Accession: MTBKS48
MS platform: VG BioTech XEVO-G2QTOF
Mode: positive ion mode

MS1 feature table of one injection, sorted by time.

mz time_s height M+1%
781.367 704 3.4e2 -
361.236 704 6.5e2 -
795.569 704 4.9e2 -
680.360 704 4.8e2 -
778.549 704 3.9e2 -
567.430 704 6.9e2 53
747.504 704 6.0e2 -
146.981 704 4.7e2 -
831.565 704 4.6e2 -
501.357 704 8.2e2 -
568.442 704 5.3e2 -
855.416 704 4.0e2 -
233.192 704 3.5e2 -
144.982 704 9.4e2 -
769.488 704 9.2e2 -
767.504 704 6.3e2 42
605.365 704 4.3e2 -
568.476 704 4.0e2 -
748.453 704 3.9e2 -
836.590 704 3.6e2 -
753.383 704 3.2e2 -
541.396 704 6.8e2 -
849.579 704 4.2e2 -
770.486 704 4.9e2 -
727.491 704 4.9e2 -
679.325 704 4.1e2 -
425.406 704 3.8e2 -
760.467 704 3.3e2 -
789.476 704 3.2e2 -
541.381 705 5.4e2 -
680.340 705 4.0e2 -
721.381 705 3.4e2 -
680.348 705 6.2e2 50
501.352 705 7.1e2 -
461.332 705 3.8e2 -
425.400 705 3.8e2 -
361.241 705 7.5e2 -
788.490 705 4.9e2 -
848.598 705 4.8e2 -
588.511 705 4.4e2 -
